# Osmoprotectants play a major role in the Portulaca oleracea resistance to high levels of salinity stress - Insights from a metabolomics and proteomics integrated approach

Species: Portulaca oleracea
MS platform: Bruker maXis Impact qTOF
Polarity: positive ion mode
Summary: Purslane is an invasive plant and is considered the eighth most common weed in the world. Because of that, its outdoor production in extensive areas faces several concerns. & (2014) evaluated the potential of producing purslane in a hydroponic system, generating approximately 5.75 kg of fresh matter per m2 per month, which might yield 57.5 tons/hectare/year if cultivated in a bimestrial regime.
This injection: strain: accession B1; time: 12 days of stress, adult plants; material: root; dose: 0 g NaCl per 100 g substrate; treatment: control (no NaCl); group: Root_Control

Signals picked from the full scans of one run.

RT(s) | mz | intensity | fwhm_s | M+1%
1024 | 665.0 | 2.1e3 | 6 | -
1024 | 809.6 | 1.3e3 | 3 | -
1024 | 355.3 | 1.3e3 | 3 | -
1024 | 343.1 | 2.3e3 | 4 | -
1024 | 383.1 | 2.3e3 | 7 | -
1024 | 311.0 | 1.6e3 | 3 | -
1025 | 373.1 | 1.6e3 | 2 | -
1025 | 241.2 | 1.9e3 | 2 | -
1025 | 409.2 | 1.6e3 | 3 | -
1025 | 195.1 | 1.6e3 | 10 | -
1026 | 304.9 | 2.3e3 | 4 | -
1026 | 469.8 | 2.2e3 | 1 | -
1026 | 297.9 | 2.1e3 | 2 | -
1026 | 451.8 | 2.1e3 | 1 | -
1026 | 220.0 | 2.0e3 | 5 | -
1026 | 244.9 | 1.8e3 | 2 | -
1026 | 265.9 | 2.2e3 | 1 | -
1026 | 291.9 | 2.1e3 | 1 | -
1026 | 331.9 | 1.9e3 | 3 | -
1026 | 115.5 | 1.6e3 | 2 | -
1026 | 299.9 | 2.2e3 | 4 | -
1026 | 273.9 | 2.1e3 | 3 | -
1026 | 174.0 | 1.7e3 | 3 | -
1026 | 121.0 | 1.4e3 | 2 | -
1027 | 161.0 | 2.0e3 | 5 | -
1027 | 176.0 | 1.8e3 | 4 | -
1027 | 204.0 | 1.8e3 | 12 | -
1027 | 107.5 | 2.2e3 | 3 | -
1027 | 118.5 | 2.2e3 | 3 | -
1027 | 159.9 | 2.2e3 | 4 | -
1027 | 179.0 | 2.1e3 | 9 | -
1027 | 266.9 | 1.8e3 | 3 | -
1027 | 200.0 | 2.4e3 | 7 | -
1027 | 105.5 | 2.4e3 | 2 | -
1027 | 138.0 | 2.3e3 | 4 | -
1027 | 253.0 | 1.7e3 | 5 | -
1027 | 238.4 | 1.2e3 | 1 | -
1028 | 113.0 | 1.8e3 | 2 | -
1028 | 147.0 | 2.3e3 | 5 | -
1028 | 197.0 | 2.2e3 | 7 | -
1028 | 276.9 | 1.7e3 | 5 | -
1028 | 278.9 | 1.8e3 | 3 | -
1028 | 300.9 | 1.6e3 | 3 | -
1029 | 259.9 | 1.8e3 | 2 | -
1029 | 277.9 | 1.4e3 | 8 | -
1029 | 271.9 | 1.6e3 | 3 | -
1029 | 158.0 | 2.3e3 | 17 | -
1030 | 200.0 | 2.4e3 | 11 | -
1030 | 151.9 | 1.7e3 | 6 | -
1030 | 109.0 | 2.3e3 | 3 | -
1031 | 295.9 | 2.4e3 | 7 | -
1032 | 184.0 | 1.5e3 | 2 | -
1032 | 113.0 | 2.0e3 | 5 | -
1032 | 112.0 | 1.8e3 | 3 | -
1032 | 161.0 | 1.5e3 | 4 | -
1032 | 77.0 | 1.7e3 | 8 | -
1032 | 184.0 | 1.4e3 | 1 | -
1032 | 512.8 | 1.4e3 | 5 | -
1033 | 318.9 | 1.5e3 | 5 | -
1033 | 313.9 | 1.4e3 | 3 | -
1034 | 103.0 | 1.3e3 | 3 | -
1034 | 231.9 | 1.1e3 | 2 | -
1034 | 282.9 | 2.2e3 | 7 | -
1034 | 471.8 | 1.4e3 | 5 | -
1034 | 381.8 | 1.2e3 | 3 | -
1035 | 202.0 | 2.3e3 | 12 | -
1035 | 426.8 | 2.3e3 | 5 | -
1035 | 145.5 | 1.5e3 | 5 | -
1035 | 258.9 | 1.7e3 | 5 | -
1035 | 161.0 | 1.6e3 | 8 | -
1036 | 115.0 | 1.7e3 | 2 | -
1036 | 194.1 | 1.6e3 | 4 | -
1036 | 323.9 | 1.5e3 | 5 | -
1036 | 275.9 | 2.1e3 | 8 | -
1038 | 167.0 | 2.2e3 | 3 | -
1038 | 271.8 | 1.5e3 | 3 | -
1038 | 149.0 | 1.5e3 | 5 | -
1038 | 191.0 | 1.4e3 | 3 | -
1038 | 190.0 | 2.3e3 | 3 | -
1038 | 313.9 | 1.5e3 | 4 | -
1038 | 168.0 | 1.8e3 | 2 | -
1038 | 326.9 | 1.5e3 | 2 | -
1039 | 293.9 | 1.3e3 | 5 | -
1040 | 162.0 | 1.6e3 | 12 | -
1040 | 103.0 | 1.5e3 | 4 | -
1040 | 147.0 | 1.2e3 | 2 | -
1041 | 149.0 | 1.8e3 | 19 | -
1041 | 237.0 | 1.2e3 | 4 | -
1041 | 275.9 | 2.0e3 | 15 | -
1041 | 213.9 | 1.9e3 | 4 | -
1041 | 194.1 | 1.9e3 | 8 | -
1042 | 231.9 | 2.1e3 | 6 | -
1042 | 157.0 | 1.3e3 | 3 | -
1043 | 116.0 | 2.0e3 | 3 | -
1043 | 115.0 | 1.5e3 | 4 | -
1043 | 103.0 | 1.5e3 | 3 | -
1043 | 79.0 | 1.1e3 | 4 | -
1043 | 123.0 | 1.6e3 | 5 | -
1044 | 225.1 | 1.6e3 | 5 | -
1044 | 200.0 | 1.8e3 | 12 | -
1044 | 303.9 | 1.3e3 | 3 | -
1045 | 295.9 | 2.3e3 | 11 | -
1045 | 179.0 | 2.0e3 | 22 | -
1045 | 185.0 | 1.5e3 | 4 | -
1046 | 161.0 | 2.0e3 | 9 | -
1047 | 116.0 | 1.5e3 | 3 | -
1047 | 145.5 | 1.4e3 | 2 | -
1047 | 202.0 | 2.1e3 | 13 | -
1047 | 408.8 | 1.4e3 | 6 | -
1048 | 426.8 | 2.4e3 | 18 | -
1048 | 264.9 | 2.0e3 | 24 | -
1048 | 282.9 | 1.3e3 | 2 | -
1049 | 184.0 | 2.0e3 | 24 | -
1049 | 158.0 | 1.7e3 | 8 | -
1049 | 155.0 | 2.0e3 | 8 | -
1050 | 295.9 | 2.0e3 | 11 | -
1051 | 115.0 | 1.5e3 | 9 | -
1051 | 287.9 | 2.0e3 | 14 | -
1052 | 305.9 | 2.3e3 | 14 | -
1052 | 280.9 | 1.8e3 | 12 | -
1052 | 145.5 | 1.6e3 | 3 | -
1053 | 161.0 | 2.0e3 | 7 | -
1054 | 98.0 | 2.3e3 | 6 | -
1054 | 94.0 | 1.7e3 | 4 | -
1055 | 157.0 | 1.6e3 | 4 | -
1056 | 204.0 | 2.1e3 | 3 | -
1056 | 280.9 | 1.4e3 | 2 | -
1057 | 105.0 | 2.2e3 | 20 | -
1057 | 119.0 | 1.4e3 | 7 | -
1057 | 94.0 | 1.3e3 | 2 | -
1059 | 183.0 | 2.2e3 | 13 | -
1059 | 98.0 | 1.7e3 | 1 | -
1060 | 149.0 | 1.8e3 | 7 | -
1060 | 86.5 | 1.6e3 | 3 | -
1061 | 179.0 | 1.2e3 | 2 | -
1063 | 105.0 | 1.5e3 | 6 | -
1064 | 100.5 | 1.2e3 | 2 | -
1065 | 106.0 | 1.7e3 | 2 | -
1067 | 103.1 | 1.7e3 | 18 | -
1068 | 119.1 | 1.4e3 | 9 | -
1072 | 204.0 | 2.0e3 | 23 | -
1072 | 105.0 | 1.6e3 | 4 | -
1073 | 104.5 | 1.3e3 | 2 | -
1074 | 96.5 | 1.5e3 | 8 | -
1077 | 96.5 | 1.4e3 | 3 | -
1078 | 149.0 | 1.7e3 | 12 | -
1080 | 90.9 | 1.1e3 | 2 | -
1081 | 172.0 | 1.5e3 | 3 | -
1083 | 146.0 | 1.7e3 | 5 | -
1087 | 119.1 | 1.7e3 | 11 | -
1087 | 146.0 | 1.3e3 | 2 | -
1088 | 149.0 | 1.6e3 | 4 | -
1088 | 88.0 | 1.6e3 | 5 | -
1089 | 172.0 | 1.1e3 | 3 | -
1090 | 108.5 | 2.2e3 | 5 | -
1094 | 108.5 | 1.1e3 | 3 | -
1094 | 96.5 | 2.0e3 | 8 | -
1095 | 119.1 | 1.2e3 | 1 | -
1098 | 119.1 | 1.6e3 | 5 | -
1100 | 149.0 | 1.9e3 | 15 | -
1101 | 105.0 | 1.9e3 | 20 | -
1103 | 131.0 | 1.2e3 | 2 | -
1104 | 178.0 | 1.8e3 | 12 | -
1104 | 204.0 | 1.6e3 | 3 | -
1104 | 187.0 | 1.4e3 | 3 | -
1105 | 149.0 | 2.0e3 | 16 | -
1106 | 96.5 | 1.9e3 | 6 | -
1108 | 119.1 | 1.4e3 | 4 | -
1109 | 107.0 | 1.7e3 | 10 | -
1111 | 97.0 | 1.7e3 | 7 | -
1115 | 97.0 | 1.6e3 | 2 | -
1119 | 97.0 | 1.1e3 | 2 | -
1122 | 105.0 | 1.8e3 | 7 | -
1123 | 102.1 | 1.9e3 | 27 | -
1124 | 103.1 | 2.4e3 | 10 | -
1125 | 119.1 | 1.2e3 | 2 | -
1127 | 107.0 | 1.3e3 | 5 | -
1128 | 132.0 | 1.3e3 | 5 | -
1131 | 119.1 | 1.7e3 | 5 | -
1133 | 205.0 | 1.9e3 | 21 | -
1136 | 105.0 | 1.7e3 | 3 | -
1137 | 119.1 | 1.5e3 | 4 | -
1141 | 135.9 | 1.1e3 | 3 | -
1141 | 96.5 | 1.3e3 | 6 | -
1144 | 114.0 | 1.5e3 | 4 | -
1151 | 96.5 | 1.7e3 | 3 | -
1154 | 102.1 | 1.4e3 | 5 | -
1154 | 236.0 | 1.9e3 | 36 | -
1155 | 96.5 | 1.7e3 | 9 | -
1156 | 119.1 | 1.6e3 | 10 | -
1162 | 238.0 | 1.5e3 | 10 | -
1164 | 102.1 | 1.5e3 | 3 | -
1164 | 205.0 | 1.6e3 | 11 | -
1165 | 201.0 | 1.2e3 | 4 | -
1166 | 96.0 | 1.5e3 | 4 | -
1167 | 96.5 | 1.7e3 | 10 | -
1167 | 105.0 | 1.7e3 | 15 | -
1167 | 175.0 | 1.1e3 | 4 | -
1170 | 119.1 | 1.4e3 | 4 | -
1172 | 205.0 | 1.3e3 | 8 | -
1173 | 238.0 | 1.6e3 | 4 | -
1175 | 175.0 | 1.2e3 | 2 | -
1177 | 96.5 | 1.8e3 | 2 | -
1181 | 105.0 | 2.1e3 | 12 | -
1182 | 119.1 | 1.7e3 | 2 | -
1183 | 102.1 | 1.1e3 | 2 | -
1188 | 236.0 | 1.6e3 | 14 | -
1191 | 105.0 | 1.7e3 | 13 | -
1195 | 102.1 | 1.3e3 | 5 | -
1197 | 87.0 | 1.4e3 | 2 | -
1197 | 119.1 | 1.5e3 | 8 | -
1198 | 205.0 | 1.2e3 | 5 | -
